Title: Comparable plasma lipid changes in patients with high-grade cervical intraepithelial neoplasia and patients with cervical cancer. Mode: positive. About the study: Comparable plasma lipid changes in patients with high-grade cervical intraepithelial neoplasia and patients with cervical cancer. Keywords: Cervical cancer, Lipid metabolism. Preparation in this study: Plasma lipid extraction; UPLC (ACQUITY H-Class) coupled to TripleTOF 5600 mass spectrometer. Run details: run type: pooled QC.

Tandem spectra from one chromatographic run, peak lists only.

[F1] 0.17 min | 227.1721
227.172/10000
209.160/2051
126.091/1538
168.099/1538
184.106/1538
209.125/1538

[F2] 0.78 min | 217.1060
217.106/10000
158.011/5000
158.002/1165
175.982/1165
98.973/752

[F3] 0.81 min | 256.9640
256.966/10000
256.961/9360
196.916/942
214.955/608
215.141/608
239.122/608
240.148/608
59.061/304

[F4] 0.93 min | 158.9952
98.978/10000
98.974/6489
98.981/4707
158.995/3425
95.089/585
97.104/585

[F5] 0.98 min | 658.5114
658.514/10000
596.790/1031
596.849/1031
613.742/1031

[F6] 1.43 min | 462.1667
445.112/10000
445.121/9348
445.127/8691
462.161/5358
445.103/4642
429.093/3332
341.023/2679
429.079/2679
341.004/1307

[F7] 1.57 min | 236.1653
236.165/10000
153.062/2423
219.122/2423
104.068/1212
113.060/1212
158.010/1212
194.083/1212
201.108/1212
219.039/1212
219.112/1212

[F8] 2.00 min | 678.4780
678.482/10000
661.440/837
291.225/418
572.786/418
572.989/418

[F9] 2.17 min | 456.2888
456.290/10000
59.065/980
59.071/980
58.890/490
59.059/490
209.154/490
242.085/490
439.386/490
439.442/490

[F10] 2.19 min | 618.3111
618.303/10000
558.273/1064
104.113/532
126.084/532
556.098/532
558.032/532

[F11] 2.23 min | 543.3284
543.322/10000
543.335/6519
543.329/5000
484.249/980
526.319/980
294.204/490

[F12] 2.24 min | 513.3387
513.337/10000
104.113/694
184.067/694
184.078/694
225.182/694
301.915/694
337.299/694
395.359/694
409.159/694
428.859/694

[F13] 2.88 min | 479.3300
479.328/10000
59.070/614
269.987/614
282.042/614
353.248/614
358.956/614
371.101/614
372.097/614
385.048/614
392.265/614

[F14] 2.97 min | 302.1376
302.141/10000
302.133/3333
261.031/724
285.223/724
59.074/362
69.072/362
172.981/362
200.973/362
285.289/362

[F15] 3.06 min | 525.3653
525.369/10000
525.359/5830
507.351/528
105.111/264
105.119/264
127.094/264
184.072/264
380.908/264
409.299/264
438.234/264

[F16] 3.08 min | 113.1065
113.108/10000
69.037/685
56.061/342
57.075/342
69.030/342
71.960/342
84.071/342
84.082/342
95.051/342
95.059/342

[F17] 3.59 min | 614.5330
317.270/10000
317.265/8160
614.529/6256
614.536/6256
317.257/5643
281.242/3128
281.247/3128
281.256/3128
597.479/2515

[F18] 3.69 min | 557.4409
557.439/10000
548.899/6078
548.906/6078
549.396/4116
313.316/3922
437.275/3922

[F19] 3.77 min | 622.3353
622.344/10000
622.326/8584
622.333/7578
605.405/1010

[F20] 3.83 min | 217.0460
158.012/10000
158.015/6685
217.048/3860
98.977/2228
217.044/2228
111.114/1087
175.984/1087

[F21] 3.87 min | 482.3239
482.327/10000
341.308/6165
341.318/6165
341.300/5341
283.167/2331
465.372/2331

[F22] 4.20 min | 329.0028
329.004/10000
174.992/5209
252.997/4277
98.987/3813
251.003/3813
174.986/3303
176.990/2372
252.990/2372
98.983/1906

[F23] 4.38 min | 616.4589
616.463/10000
616.453/6685
607.951/1449
607.940/934
608.442/934
59.066/467

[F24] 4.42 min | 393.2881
393.293/10000
393.287/6304
149.025/2573
149.020/2211
150.029/1848
113.131/1123
149.034/1123
150.025/1123
151.024/1123
167.033/1123

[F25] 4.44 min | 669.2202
669.221/10000
669.228/6685
59.068/1685
59.062/1087

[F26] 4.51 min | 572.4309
572.430/10000
563.919/1744
563.913/1320
564.419/851

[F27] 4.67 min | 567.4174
567.418/10000
567.425/7500
549.393/1520
271.214/980
275.198/980
349.242/980
83.053/490
550.171/490
550.251/490
550.446/490

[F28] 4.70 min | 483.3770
483.379/10000
483.370/8615
474.871/4724
474.859/3797
340.204/1898
474.850/1898
475.352/1436
340.225/926
382.258/926
466.378/926

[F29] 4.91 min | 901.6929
901.690/10000
901.699/8682
305.086/599
629.386/599
755.823/599
775.822/599
797.897/599
814.546/599
818.640/599
822.975/599

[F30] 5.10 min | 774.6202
774.622/10000
774.630/7288
298.320/532
397.234/532
712.736/532
712.819/532
712.876/532
713.042/532

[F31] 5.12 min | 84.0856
84.082/10000
84.080/8447
84.088/6528
84.050/777
84.046/518
83.896/259

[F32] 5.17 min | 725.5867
725.581/10000
725.596/7617
725.573/6963
725.603/5771
725.520/4583
725.527/3630
725.508/3333
725.554/3035
725.562/3035
726.018/3035

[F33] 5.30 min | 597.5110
597.512/10000
597.519/9414
580.487/2192
85.100/535
491.801/535

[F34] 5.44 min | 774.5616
774.563/10000
774.551/4036
756.545/3704
756.557/3374
756.565/2771
756.573/2139

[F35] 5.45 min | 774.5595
774.551/10000
774.563/8917
756.537/8175
756.553/7603
774.571/7086
756.565/7031
756.526/2914

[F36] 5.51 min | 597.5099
597.509/10000
580.478/1178
580.495/891
580.508/891

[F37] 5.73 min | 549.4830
549.489/10000
549.482/8776
540.905/3128
541.398/1902

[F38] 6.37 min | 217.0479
217.048/10000
158.010/9023
158.015/9023
158.024/4020
173.080/3040
98.975/1961
129.126/1961
199.163/1961

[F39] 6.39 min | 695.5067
695.516/10000
695.502/8496
695.509/8057
636.437/732
673.537/732

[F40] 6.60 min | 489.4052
489.410/10000
489.404/9109
59.061/1626
59.066/1626
365.918/813
369.975/813
387.862/813
409.981/813

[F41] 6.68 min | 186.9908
104.992/10000
145.093/10000
169.960/7557
60.083/4877
142.069/4877
145.105/4877

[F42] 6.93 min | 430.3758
430.377/10000
59.065/444
86.909/444
225.216/444

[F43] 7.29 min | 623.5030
623.497/10000
623.511/9865
621.562/678

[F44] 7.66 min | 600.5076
600.504/10000
600.511/6890
583.467/676
59.063/338
157.095/338
314.266/338
327.267/338
329.192/338
344.262/338
365.934/338

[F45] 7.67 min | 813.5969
755.532/10000
813.607/4707
755.524/4351
813.595/4351
755.517/4026
755.540/3669
755.548/3311
755.559/2013
754.565/682

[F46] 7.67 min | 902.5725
902.578/10000
902.565/9434
625.511/5190
625.522/5190
885.561/4497
885.540/4182
885.549/4182
625.504/3899
625.532/2264
625.543/2264

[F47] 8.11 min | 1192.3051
1192.317/10000
1192.298/7349
802.540/2092
802.516/1021
1189.094/1021
203.106/510

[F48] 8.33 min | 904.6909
904.680/10000
904.697/5229
846.578/830
873.969/830
887.567/830

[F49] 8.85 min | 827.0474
827.046/10000
827.054/7012
551.340/490
555.434/490

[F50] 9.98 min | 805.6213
805.621/10000
747.571/8898
805.633/7327
747.578/6680
747.563/6323
747.551/5895
747.586/3321
747.540/2571

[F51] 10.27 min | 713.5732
713.574/10000
713.566/5210
572.559/2161
572.539/1737
572.552/1737
572.569/1313
59.064/424
347.220/424
571.657/424
585.519/424

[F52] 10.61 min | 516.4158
516.413/10000
516.422/8140
330.212/4070
143.016/1814
143.012/1371
329.217/1371
330.223/1371
330.205/885
514.828/885
108.022/442

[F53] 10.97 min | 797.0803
797.082/10000
797.074/6216
760.587/3318
761.605/3318
783.589/3318
760.568/2852
761.581/2852
782.549/2852
783.573/2852
782.565/2383

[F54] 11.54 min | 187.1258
187.130/10000
187.124/7734
88.018/889
145.097/889
169.968/889
55.062/444

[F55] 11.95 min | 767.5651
767.562/10000
767.554/6987
708.543/957

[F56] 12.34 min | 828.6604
828.660/10000
770.605/5796
770.589/4661
770.582/2898
770.597/2898
796.613/1762
184.075/1137

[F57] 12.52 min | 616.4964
616.493/10000
616.500/5469
283.182/444
492.431/444
512.807/444
514.844/444
529.013/444
554.931/444
556.366/444
556.860/444

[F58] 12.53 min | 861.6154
861.603/10000
861.615/9307
848.621/772

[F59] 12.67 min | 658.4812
658.486/10000
658.475/5774
497.375/1626
163.060/813
351.315/813
459.270/813
527.001/813
567.170/813
570.810/813
584.235/813

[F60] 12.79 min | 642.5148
642.511/10000
642.522/7969
88.114/279
580.824/279
581.059/279
582.900/279
598.953/279
601.435/279

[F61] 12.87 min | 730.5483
730.556/10000
730.548/9482
462.293/700
589.550/700
589.560/700
338.282/451
589.530/451

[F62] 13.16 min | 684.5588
684.555/10000
684.562/10000
667.528/1087

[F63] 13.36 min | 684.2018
684.194/10000
684.208/8857
429.082/1087

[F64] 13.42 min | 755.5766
755.566/10000
755.577/7466
392.295/1465
364.295/714
614.554/714
219.208/357

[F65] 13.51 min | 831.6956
831.694/10000
831.702/8577
184.074/888

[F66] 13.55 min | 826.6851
826.690/10000
826.678/7397
184.074/505
824.149/505
126.006/252

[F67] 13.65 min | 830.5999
830.595/10000
830.611/8193
772.609/3072
772.589/2470
772.620/2470

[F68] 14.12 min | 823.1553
823.168/10000
823.151/8052
809.644/3782
810.653/3621
810.645/3596
809.664/3318
810.665/2854

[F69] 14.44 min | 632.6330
632.632/10000
266.282/615
88.111/308

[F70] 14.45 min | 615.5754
615.573/10000
615.566/6372
580.538/4958
580.548/4958
580.527/4114
580.521/2864
314.277/2460
342.308/2057
598.544/2057

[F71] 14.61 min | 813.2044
795.673/10000
795.705/8359

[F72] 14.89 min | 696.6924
696.702/10000
696.694/6519
696.687/5488
59.069/1520

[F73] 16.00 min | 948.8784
948.726/10000
948.878/9570
948.717/8716
948.891/7861
948.700/7437
948.865/7437
948.909/7437
948.735/6069
948.748/5215
948.687/4785

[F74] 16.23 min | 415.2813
415.278/10000
59.064/1398
88.113/1398
357.143/1398

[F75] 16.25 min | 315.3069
315.305/10000
315.310/6284
298.280/2825
266.255/870
248.246/658
266.259/658
153.132/424
273.146/424

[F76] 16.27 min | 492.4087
492.410/10000
102.129/9384
102.126/8774
492.404/8774
102.135/2515
59.061/1227
371.170/1227
434.209/1227

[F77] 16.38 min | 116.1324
74.098/10000
72.082/577

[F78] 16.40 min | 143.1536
143.151/10000
143.154/8603
84.083/2868
101.105/2868
101.108/2868
84.080/2169
84.086/2169
59.062/1399
59.069/1399
97.105/1399

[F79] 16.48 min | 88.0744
88.114/10000
88.112/7603
88.115/4878
88.111/2991
88.116/1729

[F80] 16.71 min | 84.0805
84.079/10000
84.081/9956
84.085/6841
84.040/866
84.050/433

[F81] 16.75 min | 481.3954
481.401/10000
481.392/4456
59.061/544

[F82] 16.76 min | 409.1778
172.113/10000
351.172/10000
392.276/10000

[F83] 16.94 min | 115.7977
74.098/10000
72.080/547

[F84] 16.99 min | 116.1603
74.098/10000
72.083/641

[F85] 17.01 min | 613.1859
613.173/10000
613.183/8701
613.201/4958
613.208/4553
613.470/4146
613.159/2927
613.477/2520
613.491/2520
613.498/2114
613.505/2114

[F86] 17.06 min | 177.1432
177.144/10000
59.052/6665
101.097/5360
149.025/3987
101.094/3333
59.060/2680
101.091/2027
117.093/1307
149.018/1307
158.995/1307

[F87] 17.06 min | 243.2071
183.022/10000
183.016/6854
141.997/3661
184.988/3143
243.210/3143
141.992/2629
183.981/2113
165.999/1598
187.147/1598

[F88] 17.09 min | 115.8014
74.098/10000
72.083/480

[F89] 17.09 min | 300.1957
283.174/10000
283.170/5234
283.182/4341
300.199/3916
300.192/3022
177.110/1744
242.041/851
283.265/851
284.052/425
284.143/425

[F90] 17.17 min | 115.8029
74.098/10000
72.083/502

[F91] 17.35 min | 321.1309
321.133/10000
321.128/9629
262.980/1040
263.005/671
59.061/336

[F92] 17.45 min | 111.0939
111.093/10000
111.096/4456
69.068/2228
56.052/544
57.077/544
57.089/544
69.040/544
70.061/544
70.065/544
70.074/544

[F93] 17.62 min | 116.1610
74.099/10000
72.083/554

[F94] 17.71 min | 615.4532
615.458/10000
615.448/7549
606.946/1960

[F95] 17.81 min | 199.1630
158.013/10000
158.008/8591
199.165/7183
111.119/4365
111.116/3663
158.004/3663
157.969/2817
181.022/2817
69.077/2113
98.975/2113

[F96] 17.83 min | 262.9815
262.982/10000
104.993/1744
104.988/1320
104.996/1320
132.132/851
132.140/851
180.984/851
202.978/851

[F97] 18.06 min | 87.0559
87.056/10000
87.058/7773
59.052/909
59.048/293
59.060/293
59.067/293
59.073/293
69.030/293
70.035/293
70.067/293

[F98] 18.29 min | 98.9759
98.978/10000
98.974/6479
58.071/1704
54.986/1425
80.974/587
96.998/587

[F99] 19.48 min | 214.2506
214.253/10000
197.128/8607
127.091/5554
155.088/4164
197.134/4164
84.080/2777
113.038/2777
126.089/2777
127.081/2777
172.081/2777
